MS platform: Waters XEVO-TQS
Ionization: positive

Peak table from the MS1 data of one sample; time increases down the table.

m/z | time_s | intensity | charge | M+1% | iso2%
144.829 | 313 | 4.1e6 | - | - | -
129.971 | 313 | 4.1e6 | - | - | -
161.992 | 315 | 5.0e6 | - | - | -
132.021 | 315 | 4.9e6 | - | - | -
144.893 | 315 | 4.4e6 | - | - | -
114.025 | 315 | 4.3e6 | - | - | -
169.932 | 315 | 4.0e6 | - | - | -
119.853 | 315 | 4.0e6 | - | - | -
198.942 | 317 | 4.7e6 | - | - | -
110.887 | 317 | 4.2e6 | - | - | -
132.213 | 317 | 4.2e6 | - | - | -
114.153 | 319 | 5.3e6 | - | - | -
155.908 | 319 | 4.4e6 | - | - | -
112.872 | 319 | 4.1e6 | - | - | -
99.743 | 319 | 3.6e6 | - | - | -
518.453 | 321 | 5.3e6 | - | - | -
173.711 | 321 | 5.1e6 | - | - | -
72.076 | 323 | 7.4e6 | - | - | -
148.799 | 323 | 5.8e6 | - | - | -
72.268 | 323 | 5.2e6 | - | - | -
177.809 | 323 | 4.0e6 | - | - | -
161.863 | 323 | 3.6e6 | - | - | -
199.198 | 325 | 5.1e6 | - | - | -
131.380 | 325 | 4.6e6 | - | - | -
195.164 | 325 | 4.5e6 | - | - | -
113.000 | 325 | 4.3e6 | - | - | -
58.499 | 327 | 4.8e6 | - | - | -
101.857 | 327 | 3.9e6 | - | - | -
127.730 | 329 | 5.0e6 | - | - | -
149.312 | 329 | 4.3e6 | - | - | -
199.006 | 331 | 4.7e6 | - | - | -
226.606 | 331 | 4.7e6 | - | - | -
132.917 | 331 | 4.6e6 | - | - | -
195.292 | 331 | 3.9e6 | - | - | -
155.844 | 331 | 3.7e6 | - | - | -
148.735 | 333 | 4.8e6 | - | - | -
143.228 | 333 | 4.1e6 | - | - | -
142.844 | 333 | 3.9e6 | - | - | -
57.986 | 333 | 3.9e6 | - | - | -
150.464 | 335 | 6.4e6 | - | - | -
